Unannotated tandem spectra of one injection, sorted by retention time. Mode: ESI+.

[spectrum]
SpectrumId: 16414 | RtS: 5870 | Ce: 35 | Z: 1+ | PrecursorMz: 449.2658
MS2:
433.2621 | 100
431.3014 | 77
391.3180 | 72
337.1245 | 34
389.3394 | 23
359.3761 | 18
361.2374 | 16
392.2005 | 15
434.1552 | 13
387.3305 | 12
413.4152 | 11
373.1844 | 10
358.7650 | 9
331.3485 | 8
187.1462 | 8
432.0251 | 8
421.6935 | 7
165.1037 | 6

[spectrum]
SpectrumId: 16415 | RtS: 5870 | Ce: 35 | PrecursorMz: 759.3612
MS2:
741.5090 | 100
481.3710 | 69
740.5016 | 50
547.6953 | 29
712.7652 | 22
715.5820 | 22
658.7693 | 21
628.9413 | 20
429.2064 | 20
348.9657 | 19
222.8820 | 16
513.4129 | 15
371.4426 | 15
697.0139 | 14
714.2402 | 14
742.4023 | 14
587.1505 | 13
576.9311 | 13

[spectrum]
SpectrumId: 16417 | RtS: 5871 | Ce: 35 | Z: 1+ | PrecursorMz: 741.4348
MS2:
542.1575 | 100
544.1670 | 94
543.1547 | 71
541.2296 | 66
235.0905 | 46
723.5513 | 39
278.9200 | 34
705.7500 | 32
501.3607 | 25
279.8526 | 24
312.0887 | 23
323.0482 | 22
236.0423 | 20
266.0580 | 19
706.4626 | 17
681.3519 | 17
311.1415 | 16
236.9954 | 15

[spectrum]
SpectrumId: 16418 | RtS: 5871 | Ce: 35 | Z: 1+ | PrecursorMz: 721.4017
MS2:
703.4459 | 100
702.5030 | 47
661.5988 | 43
577.6197 | 25
647.4201 | 25
491.2378 | 24
685.8804 | 24
591.2278 | 23
589.3581 | 22
505.1118 | 21
425.1238 | 19
548.8431 | 18
689.5220 | 14
353.2660 | 14
704.1703 | 13
545.4999 | 13
461.2281 | 13
345.2041 | 11

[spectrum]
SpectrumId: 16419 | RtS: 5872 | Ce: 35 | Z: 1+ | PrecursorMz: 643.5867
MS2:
625.3952 | 100
583.8181 | 38
585.3738 | 27
555.3121 | 25
491.5592 | 24
325.3543 | 19
482.5182 | 17
575.9682 | 15
296.8616 | 15
417.3295 | 13
497.8143 | 13
423.2471 | 12
329.0308 | 12
594.2076 | 12
481.2174 | 12
440.1746 | 11
439.1950 | 11
609.4073 | 11

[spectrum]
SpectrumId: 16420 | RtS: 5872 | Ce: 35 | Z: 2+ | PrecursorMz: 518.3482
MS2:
500.1092 | 100
271.1124 | 83
461.6681 | 73
458.3528 | 69
277.8970 | 65
459.6809 | 62
474.2343 | 57
240.8872 | 46
293.1808 | 40
501.1656 | 40
370.3159 | 39
195.1127 | 34
443.4454 | 33
239.2763 | 32
377.2924 | 32
502.4616 | 29
384.3099 | 28
236.8447 | 27

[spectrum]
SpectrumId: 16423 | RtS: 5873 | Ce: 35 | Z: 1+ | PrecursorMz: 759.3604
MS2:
741.4991 | 100
740.5586 | 95
515.3875 | 72
481.3095 | 66
699.6218 | 56
629.2214 | 42
729.7621 | 41
519.5132 | 37
423.3800 | 31
385.1262 | 30
265.0177 | 28
727.3486 | 28
671.4532 | 27
418.7845 | 25
281.3214 | 25
495.3553 | 25
697.6107 | 24
531.2503 | 24

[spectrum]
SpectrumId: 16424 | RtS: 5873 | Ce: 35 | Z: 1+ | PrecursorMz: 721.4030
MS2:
689.3105 | 100
703.4136 | 75
661.3851 | 34
702.4117 | 27
675.1908 | 22
406.3940 | 21
457.4094 | 19
591.4005 | 19
647.3360 | 19
662.4709 | 18
691.8749 | 17
575.5502 | 17
672.7601 | 16
677.3786 | 16
465.3600 | 16
686.7617 | 15
491.2614 | 15
517.4176 | 14

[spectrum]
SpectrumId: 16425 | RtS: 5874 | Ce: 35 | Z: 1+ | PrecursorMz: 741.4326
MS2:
542.1401 | 100
544.2128 | 76
543.1475 | 66
541.0891 | 52
234.9578 | 23
278.8839 | 20
705.8828 | 18
236.2775 | 17
368.0978 | 16
723.6188 | 14
500.1147 | 13
324.1564 | 13
323.0257 | 12
280.9744 | 12
705.0370 | 11
279.9492 | 10
222.9098 | 9
367.0068 | 9

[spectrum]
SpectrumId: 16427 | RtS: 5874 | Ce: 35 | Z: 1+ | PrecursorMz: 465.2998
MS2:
448.2606 | 100
407.3865 | 30
329.1261 | 28
449.3374 | 21
244.9059 | 18
257.2031 | 16
406.3070 | 12
420.0538 | 11
298.0620 | 11
415.0592 | 11
409.6731 | 11
322.0071 | 10
379.2539 | 9
366.0414 | 9
421.9867 | 9
293.0889 | 9
364.1679 | 9
270.2354 | 9

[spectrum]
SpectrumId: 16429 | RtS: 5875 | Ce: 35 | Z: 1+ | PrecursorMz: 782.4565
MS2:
585.0807 | 100
322.9916 | 17
278.9696 | 16
235.0200 | 10
542.9869 | 10
309.0141 | 9
367.0482 | 8
747.1959 | 5
763.9732 | 4
411.0792 | 4

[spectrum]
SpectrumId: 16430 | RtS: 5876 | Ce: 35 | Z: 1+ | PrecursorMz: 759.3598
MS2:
742.4711 | 100
670.9452 | 79
699.7847 | 71
609.0221 | 70
740.2003 | 63
251.0502 | 63
701.7871 | 59
535.3930 | 58
616.4368 | 56
502.4101 | 55
632.3177 | 51
532.2087 | 51
481.2467 | 48
704.4470 | 44
544.4778 | 41
723.5928 | 38
429.1331 | 38
282.1235 | 36

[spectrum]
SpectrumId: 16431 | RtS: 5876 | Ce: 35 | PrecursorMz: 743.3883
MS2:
543.1794 | 100
545.1650 | 80
449.2471 | 77
544.0980 | 71
581.3796 | 57
467.4090 | 56
541.5938 | 55
699.4478 | 45
685.2637 | 43
724.3984 | 41
425.4566 | 38
235.0312 | 36
393.2617 | 34
725.5451 | 33
571.2004 | 30
707.6027 | 30
480.9503 | 29
635.4987 | 29

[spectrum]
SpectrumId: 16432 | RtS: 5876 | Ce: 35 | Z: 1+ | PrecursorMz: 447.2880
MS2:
431.2516 | 100
391.3524 | 64
337.3964 | 49
433.1230 | 46
387.2988 | 24
347.1678 | 19
405.4473 | 16
313.3551 | 14
291.2989 | 14
389.3925 | 13
306.9984 | 12
390.4736 | 12
322.3222 | 12
434.4440 | 10
287.1386 | 9
212.9584 | 9
237.2302 | 8
407.1800 | 8

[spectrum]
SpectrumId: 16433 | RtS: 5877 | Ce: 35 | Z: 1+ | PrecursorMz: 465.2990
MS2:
448.3592 | 100
406.3425 | 30
449.1120 | 24
298.1743 | 19
305.2577 | 17
376.1624 | 16
358.3651 | 15
267.0711 | 13
408.3593 | 11
405.4427 | 11
409.8797 | 10
393.2524 | 10
268.0347 | 9
420.2220 | 9
307.1841 | 7
197.0556 | 7
421.6947 | 7
292.2443 | 7

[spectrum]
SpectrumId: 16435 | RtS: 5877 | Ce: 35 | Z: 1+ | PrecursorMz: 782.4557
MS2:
585.0930 | 100
279.0446 | 20
367.0638 | 19
235.0203 | 19
322.9768 | 16
543.0279 | 13
411.0197 | 9
584.3997 | 9
264.9352 | 7
309.0007 | 7
521.2723 | 7
746.7716 | 7
522.5485 | 6
746.0975 | 5
220.8185 | 5
729.3002 | 5
501.3530 | 4
292.9664 | 3

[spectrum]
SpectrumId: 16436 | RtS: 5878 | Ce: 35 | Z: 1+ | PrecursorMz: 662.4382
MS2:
521.3577 | 100
241.1799 | 8

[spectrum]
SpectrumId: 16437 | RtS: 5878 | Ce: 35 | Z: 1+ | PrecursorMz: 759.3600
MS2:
699.5925 | 100
742.6216 | 93
262.1152 | 38
330.1703 | 33
283.0983 | 30
741.4257 | 30
482.4175 | 27
659.6288 | 27
743.4443 | 26
632.9177 | 25
271.0737 | 25
613.5717 | 24
660.6852 | 24
531.2228 | 24
465.1295 | 23
657.6385 | 22
546.8995 | 20
577.3853 | 20

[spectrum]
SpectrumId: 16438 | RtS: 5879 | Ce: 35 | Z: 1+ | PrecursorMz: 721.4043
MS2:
690.3749 | 100
703.3908 | 19
662.5106 | 18
606.0438 | 11
352.1052 | 11
661.8056 | 11
704.7326 | 10
704.0890 | 9
590.8970 | 8
672.4188 | 8
465.5305 | 8
673.3969 | 8
345.2883 | 7
533.4525 | 7
359.9980 | 7
635.4606 | 7
353.0424 | 7
378.7344 | 7

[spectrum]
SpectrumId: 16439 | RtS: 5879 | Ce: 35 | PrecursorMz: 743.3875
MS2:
449.3247 | 100
581.5894 | 67
543.2523 | 61
544.0361 | 58
725.4702 | 52
542.3577 | 45
706.8748 | 41
467.3113 | 37
545.1725 | 30
541.2587 | 28
234.9688 | 27
409.2598 | 24
367.8374 | 23
407.1848 | 19
633.1746 | 18
349.3017 | 18
325.1352 | 17
724.4725 | 15

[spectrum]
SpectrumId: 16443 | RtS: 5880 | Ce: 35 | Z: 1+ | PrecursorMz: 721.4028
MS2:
690.3749 | 100
704.5630 | 21
703.4346 | 16
560.7643 | 10
662.4702 | 10
620.7482 | 9
661.5206 | 8
686.6094 | 7
383.3630 | 7
590.5866 | 7
677.6620 | 7
377.2550 | 7
651.0121 | 7
589.9225 | 6
510.4619 | 6
664.3611 | 6
297.8282 | 6
536.4138 | 6

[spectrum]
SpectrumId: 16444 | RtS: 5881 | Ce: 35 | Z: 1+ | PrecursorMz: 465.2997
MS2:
447.4638 | 100
407.4477 | 37
295.1871 | 26
405.4256 | 26
403.3666 | 20
349.0787 | 17
446.6901 | 12
257.0274 | 11
306.9394 | 11
438.1322 | 10
360.2785 | 10
239.2332 | 9
205.2377 | 9
359.1047 | 7
345.0805 | 7
209.2415 | 7
423.7227 | 6
319.3351 | 6

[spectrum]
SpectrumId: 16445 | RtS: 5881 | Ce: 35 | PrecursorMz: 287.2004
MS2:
202.9885 | 100
189.0866 | 18
200.9347 | 7
202.0044 | 6
245.2156 | 5
215.0741 | 3

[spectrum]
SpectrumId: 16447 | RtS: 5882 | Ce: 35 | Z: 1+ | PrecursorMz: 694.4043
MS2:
497.1294 | 100
234.9892 | 23
323.0197 | 12
264.9548 | 9
278.8345 | 9
455.0170 | 9
676.4084 | 9
658.1403 | 7
658.9210 | 7
309.1411 | 7
221.0783 | 4
365.0875 | 4
367.2188 | 3

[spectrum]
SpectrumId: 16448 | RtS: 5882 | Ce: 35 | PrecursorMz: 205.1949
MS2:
123.0016 | 100
149.0168 | 64
135.0672 | 32
108.9912 | 27
121.0515 | 25
94.9608 | 16
163.1156 | 8
80.9381 | 4
106.9742 | 4

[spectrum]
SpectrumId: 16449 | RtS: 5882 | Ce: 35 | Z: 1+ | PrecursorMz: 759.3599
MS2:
743.5640 | 100
657.5402 | 69
742.6263 | 50
703.5716 | 43
702.6901 | 41
700.5618 | 38
403.2546 | 31
487.3301 | 28
701.4565 | 25
589.5395 | 19
571.2417 | 19
744.5712 | 18
649.4675 | 18
564.5172 | 16
561.7210 | 16
492.2444 | 15
421.2427 | 15
557.4547 | 15

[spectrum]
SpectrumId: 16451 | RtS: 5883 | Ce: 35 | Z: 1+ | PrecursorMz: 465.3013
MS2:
447.3883 | 100
407.1102 | 62
351.1332 | 38
266.9783 | 35
405.3483 | 34
377.1782 | 34
429.2511 | 31
293.0642 | 30
419.2588 | 20
265.0060 | 19
401.1811 | 16
289.1076 | 14
450.3411 | 14
403.4171 | 13
353.2809 | 12
240.1458 | 12
436.1382 | 11
404.2667 | 10

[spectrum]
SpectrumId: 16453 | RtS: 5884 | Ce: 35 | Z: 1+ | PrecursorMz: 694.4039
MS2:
497.0238 | 100
234.9752 | 18
323.0090 | 17
455.0629 | 12
658.9911 | 12
278.9768 | 10
309.1002 | 10
221.1212 | 6
265.0897 | 6
658.3226 | 5
367.0618 | 4
676.6284 | 3
263.1329 | 3

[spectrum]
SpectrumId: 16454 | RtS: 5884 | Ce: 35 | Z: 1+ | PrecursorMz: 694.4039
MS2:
497.0861 | 100
498.0746 | 48
234.9160 | 22
278.9771 | 16
323.0171 | 14
309.1511 | 12
658.6457 | 11
659.7521 | 10
455.0066 | 10
677.2784 | 7
367.0568 | 7
456.0681 | 6
310.1393 | 5
265.0308 | 5
235.9516 | 5
410.4033 | 4
324.0576 | 4
221.0683 | 3

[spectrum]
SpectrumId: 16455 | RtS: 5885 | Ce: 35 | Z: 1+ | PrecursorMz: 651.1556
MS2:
520.1773 | 100
271.0913 | 85
272.0606 | 82
519.2067 | 22
591.4077 | 8
566.1319 | 7
633.3929 | 6
434.1077 | 6
577.3691 | 5
476.2298 | 5
475.5016 | 4
634.4966 | 4
433.1819 | 3

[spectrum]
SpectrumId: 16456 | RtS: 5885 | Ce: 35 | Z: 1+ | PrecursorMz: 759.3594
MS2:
743.6581 | 100
742.7863 | 58
701.3233 | 45
517.6720 | 28
394.3216 | 25
717.5721 | 25
555.4247 | 24
714.6526 | 24
745.9269 | 23
599.3204 | 19
663.4195 | 18
611.6288 | 17
403.3681 | 16
699.4961 | 16
673.4905 | 16
483.4882 | 14
429.1692 | 14
653.6458 | 14

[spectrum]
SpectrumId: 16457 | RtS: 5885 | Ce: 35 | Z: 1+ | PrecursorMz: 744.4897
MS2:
515.4777 | 100
467.3247 | 47
726.0300 | 46
691.5782 | 28
684.7758 | 25
646.1578 | 24
481.4896 | 24
449.4097 | 23
594.4828 | 22
727.1431 | 22
448.7391 | 20
690.9276 | 19
708.8939 | 17
700.1603 | 16
463.0273 | 15
623.6918 | 14
673.3841 | 14
607.2390 | 14

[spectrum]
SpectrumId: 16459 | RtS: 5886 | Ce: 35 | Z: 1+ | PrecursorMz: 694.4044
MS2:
497.0568 | 100
498.1885 | 29
235.0052 | 24
278.8966 | 14
454.9926 | 11
658.7501 | 11
323.0172 | 11
308.9716 | 9
264.9069 | 7
659.7623 | 7
366.8829 | 6
221.1148 | 5
236.0408 | 4
676.8391 | 3

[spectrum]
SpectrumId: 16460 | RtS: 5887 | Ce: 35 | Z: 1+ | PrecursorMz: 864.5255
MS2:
847.1443 | 100
743.0934 | 56
846.2929 | 32
329.0048 | 16
682.9778 | 13
804.2060 | 11
655.1661 | 11
477.2291 | 10
665.6049 | 10
728.3272 | 8
611.6063 | 7
743.7579 | 7
656.2204 | 7
551.1364 | 7
337.2565 | 7
401.2338 | 6
287.1459 | 6
445.3769 | 6

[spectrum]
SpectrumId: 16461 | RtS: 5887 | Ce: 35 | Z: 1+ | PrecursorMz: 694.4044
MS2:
498.1277 | 100
497.0764 | 97
499.1534 | 72
235.0049 | 46
322.9902 | 22
236.1867 | 20
660.9384 | 19
454.9763 | 18
367.1260 | 16
456.0592 | 15
309.2750 | 11
311.0758 | 11
659.4675 | 10
310.1016 | 10
660.2918 | 10
279.1880 | 9
237.1363 | 9
325.0107 | 9

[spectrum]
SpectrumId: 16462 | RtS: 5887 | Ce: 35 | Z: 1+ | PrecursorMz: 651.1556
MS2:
520.0602 | 100
272.1409 | 80
271.0316 | 75
519.0460 | 28
633.4272 | 17
566.1124 | 11
591.4527 | 5
434.0073 | 4
634.3544 | 4
521.3541 | 3
565.0109 | 3

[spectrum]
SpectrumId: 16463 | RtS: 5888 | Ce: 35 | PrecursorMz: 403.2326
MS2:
319.2804 | 100
328.9450 | 100
385.2147 | 28
318.2980 | 19
255.1674 | 14
345.2545 | 12
272.7480 | 9
317.2770 | 8
271.0183 | 8
360.8358 | 8
375.4465 | 7
196.9091 | 6
134.9707 | 5
388.2960 | 5
136.9999 | 5
277.2639 | 5
183.0192 | 5
291.1999 | 5

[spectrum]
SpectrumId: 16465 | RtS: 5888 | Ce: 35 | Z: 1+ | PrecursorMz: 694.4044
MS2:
498.1401 | 100
497.1039 | 98
499.1062 | 93
234.9071 | 38
322.9082 | 21
660.7130 | 21
266.9474 | 13
659.5786 | 12
235.9668 | 11
678.1032 | 11
324.0496 | 10
237.0506 | 10
309.1793 | 10
456.0821 | 9
279.1376 | 9
265.0923 | 8
455.2486 | 8
310.9023 | 8

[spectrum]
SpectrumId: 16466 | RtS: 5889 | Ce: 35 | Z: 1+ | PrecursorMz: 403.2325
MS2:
319.1717 | 100
328.9261 | 74
271.1230 | 15
385.3432 | 12
272.7941 | 12
284.1758 | 11
318.3169 | 11
255.1560 | 11
301.2079 | 11
360.9868 | 10
152.1980 | 9
328.3245 | 8
345.3159 | 8
375.3583 | 6
157.0362 | 6
300.2968 | 5
291.0716 | 5
217.1607 | 5

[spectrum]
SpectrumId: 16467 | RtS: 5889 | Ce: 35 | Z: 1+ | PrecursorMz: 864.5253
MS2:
847.1471 | 100
743.1475 | 51
682.7240 | 22
665.2158 | 16
846.4144 | 15
501.3962 | 13
698.8564 | 13
477.2241 | 9
639.3447 | 8
683.4374 | 7
464.0545 | 7
549.0256 | 7
828.9099 | 6
401.3649 | 5
636.3604 | 5
718.7580 | 5
650.6260 | 5
355.2620 | 4

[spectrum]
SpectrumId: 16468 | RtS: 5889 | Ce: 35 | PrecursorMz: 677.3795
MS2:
659.0280 | 100
619.4639 | 36
603.3945 | 33
617.5298 | 32
659.7303 | 32
615.2635 | 30
616.6569 | 25
589.3510 | 24
481.5032 | 23
645.3964 | 22
327.3113 | 21
633.7120 | 18
563.5498 | 18
631.2927 | 15
576.8186 | 14
443.1850 | 13
461.3232 | 13
623.4367 | 13

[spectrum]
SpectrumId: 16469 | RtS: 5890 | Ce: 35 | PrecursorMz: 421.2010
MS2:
337.2801 | 100
403.4734 | 72
363.2958 | 65
391.2693 | 52
287.1168 | 35
353.1953 | 30
375.3204 | 27
361.2789 | 27
319.2853 | 24
305.3199 | 19
359.3697 | 17
374.4023 | 15
235.1465 | 15
217.1046 | 15
187.0093 | 13
169.1584 | 10
335.2975 | 10
393.1607 | 10

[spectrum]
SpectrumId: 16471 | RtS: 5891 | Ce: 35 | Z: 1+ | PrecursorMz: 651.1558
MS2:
271.0226 | 100
519.0392 | 53
565.0629 | 6
433.0142 | 5
475.1384 | 4

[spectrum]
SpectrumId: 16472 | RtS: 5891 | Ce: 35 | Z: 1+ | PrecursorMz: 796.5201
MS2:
778.4702 | 100
768.9992 | 62
737.0994 | 62
743.4078 | 44
676.6431 | 29
550.4482 | 29
645.2999 | 27
616.4346 | 25
307.3300 | 25
736.3951 | 19
491.2357 | 19
388.6523 | 18
694.6340 | 18
608.6175 | 18
468.2763 | 16
719.8633 | 15
671.4178 | 14
569.7504 | 14

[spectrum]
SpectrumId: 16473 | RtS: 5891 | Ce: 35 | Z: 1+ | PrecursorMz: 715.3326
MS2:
696.4089 | 100
697.4966 | 82
655.3793 | 72
671.5878 | 66
440.1263 | 63
491.3887 | 58
557.5689 | 50
415.3040 | 47
683.5372 | 46
249.0308 | 43
369.1525 | 43
353.3184 | 38
541.3495 | 37
499.9166 | 35
459.6591 | 34
466.9343 | 33
441.3786 | 32
653.5825 | 32

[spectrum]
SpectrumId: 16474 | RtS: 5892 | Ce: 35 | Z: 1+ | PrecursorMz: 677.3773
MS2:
659.4079 | 100
617.5294 | 56
619.1046 | 49
616.7896 | 35
546.8278 | 33
603.5173 | 29
641.4199 | 25
563.7419 | 21
658.6413 | 20
562.5994 | 19
623.1797 | 18
633.5984 | 18
589.4186 | 18
349.3497 | 17
505.2348 | 16
461.7126 | 16
375.3668 | 15
619.7114 | 14

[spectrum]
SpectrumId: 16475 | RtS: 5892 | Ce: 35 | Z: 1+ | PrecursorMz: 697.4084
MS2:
498.1257 | 100
500.1052 | 61
499.0526 | 60
497.1514 | 56
235.0410 | 28
324.0591 | 18
278.8966 | 18
322.9482 | 16
237.0546 | 15
280.9786 | 14
661.2957 | 14
279.9156 | 11
311.2571 | 11
236.1678 | 10
660.3505 | 10
267.1030 | 9
368.0621 | 9
312.2420 | 9

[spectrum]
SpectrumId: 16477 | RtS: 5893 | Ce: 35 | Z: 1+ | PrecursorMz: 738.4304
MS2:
541.2447 | 100
278.9335 | 22
234.9157 | 19
540.5661 | 17
322.8970 | 15
367.0139 | 14
499.0152 | 12
309.0656 | 10
702.4599 | 8
264.9903 | 7
221.1060 | 4
410.9701 | 4
321.0220 | 3
365.1688 | 3

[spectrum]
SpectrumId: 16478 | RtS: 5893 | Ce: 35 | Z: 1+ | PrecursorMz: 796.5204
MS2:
778.2375 | 100
631.5962 | 76
349.2055 | 60
751.9790 | 54
614.1736 | 51
565.4489 | 51
419.4016 | 48
761.4872 | 48
599.4697 | 47
650.2751 | 43
616.5271 | 37
291.3559 | 37
440.8975 | 35
474.1589 | 35
738.7426 | 34
567.3027 | 32
500.1544 | 31
378.1501 | 31

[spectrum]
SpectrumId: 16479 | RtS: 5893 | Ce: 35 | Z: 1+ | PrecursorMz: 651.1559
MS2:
271.1503 | 100
519.0814 | 61
565.1317 | 6
433.0626 | 6
475.0757 | 3

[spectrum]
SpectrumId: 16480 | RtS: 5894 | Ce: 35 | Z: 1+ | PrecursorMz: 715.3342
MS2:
697.3792 | 100
696.4642 | 94
491.2616 | 84
679.1385 | 70
671.5947 | 62
465.4095 | 48
417.9623 | 38
519.3409 | 34
517.4813 | 33
683.5201 | 33
669.0062 | 30
641.7759 | 30
497.1786 | 28
665.7883 | 28
639.8001 | 28
551.4507 | 27
570.6322 | 26
299.2102 | 25

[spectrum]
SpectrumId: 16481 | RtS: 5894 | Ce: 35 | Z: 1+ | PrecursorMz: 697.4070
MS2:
498.0793 | 100
499.1558 | 65
500.2078 | 44
497.0019 | 39
661.5897 | 20
234.8694 | 17
322.9749 | 16
235.9077 | 14
236.8686 | 12
266.8978 | 10
279.0797 | 9
679.5729 | 9
454.9756 | 8
280.8958 | 8
660.4641 | 7
324.2472 | 7
326.0484 | 7
280.0526 | 7

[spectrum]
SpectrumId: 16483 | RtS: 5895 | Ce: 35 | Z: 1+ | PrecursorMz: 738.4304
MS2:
541.0432 | 100
234.9993 | 21
279.0448 | 18
498.9614 | 13
367.0736 | 12
702.7726 | 10
322.9320 | 10
309.0779 | 9
265.0480 | 6
221.0919 | 4
493.3098 | 3

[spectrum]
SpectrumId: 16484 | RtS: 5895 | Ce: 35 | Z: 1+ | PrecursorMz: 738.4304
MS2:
541.1482 | 100
542.1296 | 23
234.9423 | 20
279.0042 | 18
322.8358 | 12
498.9728 | 11
367.1042 | 11
309.0691 | 6
703.0997 | 5
265.0111 | 5
702.4371 | 5
221.1199 | 4
703.7656 | 3

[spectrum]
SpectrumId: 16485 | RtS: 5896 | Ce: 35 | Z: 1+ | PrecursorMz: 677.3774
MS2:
659.6969 | 100
660.6357 | 93
618.5255 | 53
519.9437 | 45
521.3613 | 42
619.2907 | 35
321.3290 | 31
631.6823 | 29
403.1250 | 28
376.8168 | 27
311.0596 | 26
615.5967 | 26
267.0450 | 26
578.7286 | 25
331.3174 | 23
233.9974 | 23
661.5612 | 21
463.5126 | 20

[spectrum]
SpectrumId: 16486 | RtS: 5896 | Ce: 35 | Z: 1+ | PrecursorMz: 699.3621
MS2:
498.8635 | 100
501.1641 | 68
499.9265 | 53
680.7577 | 44
681.5186 | 34
662.7652 | 27
655.6921 | 24
280.3077 | 19
236.9235 | 18
611.4139 | 18
437.1837 | 18
279.1025 | 17
235.2495 | 16
497.4172 | 15
325.0657 | 15
367.2543 | 14
468.4146 | 14
451.2426 | 14

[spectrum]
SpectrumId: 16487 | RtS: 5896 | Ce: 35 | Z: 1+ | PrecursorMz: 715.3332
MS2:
698.8087 | 100
491.2855 | 70
697.2684 | 58
655.4843 | 39
519.2317 | 29
371.2981 | 23
657.5103 | 21
585.5222 | 21
465.2987 | 20
583.1956 | 17
549.6364 | 16
481.3307 | 15
651.2339 | 14
387.2294 | 13
653.6979 | 12
351.2664 | 12
497.5040 | 12
612.1445 | 11

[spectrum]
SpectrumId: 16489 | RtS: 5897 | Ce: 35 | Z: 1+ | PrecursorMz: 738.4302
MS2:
541.2162 | 100
542.1487 | 46
234.8910 | 22
278.9370 | 18
499.0366 | 15
367.0176 | 14
540.4068 | 11
322.9074 | 9
703.7387 | 8
308.9926 | 8
702.8101 | 7
411.0576 | 7
265.0878 | 6
494.5125 | 5
221.1424 | 5
500.0561 | 5
236.0249 | 5
368.1124 | 4

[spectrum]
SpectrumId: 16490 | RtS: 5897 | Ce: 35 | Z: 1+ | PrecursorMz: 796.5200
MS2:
779.2148 | 100
487.3406 | 76
509.3525 | 52
483.7995 | 48
519.2051 | 41
709.6951 | 37
496.9844 | 34
667.4466 | 32
525.5396 | 31
779.8782 | 29
693.4594 | 28
679.5768 | 27
325.2705 | 26
735.6000 | 24
575.4272 | 24
411.4469 | 23
505.2847 | 23
756.9938 | 23

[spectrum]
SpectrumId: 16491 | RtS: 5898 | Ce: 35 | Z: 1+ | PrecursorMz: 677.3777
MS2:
631.5519 | 100
659.1571 | 95
660.3561 | 74
500.8646 | 65
560.9450 | 51
526.1423 | 50
641.6346 | 45
430.5153 | 41
519.5509 | 41
590.2138 | 41
521.2946 | 41
604.1164 | 40
506.5354 | 39
405.6862 | 35
523.5473 | 35
409.3475 | 33
407.2921 | 33
589.2256 | 28

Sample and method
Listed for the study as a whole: Petroselinum crispum, blank sample
Instrument: LTQ-FT (Thermo Fisher Scientific)
Sample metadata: cultivar: Paramount; organism: Petroselinum crispum; treatment: greenhouse grown; tissue: shoot
Dataset: LC-MS analysis of parsley
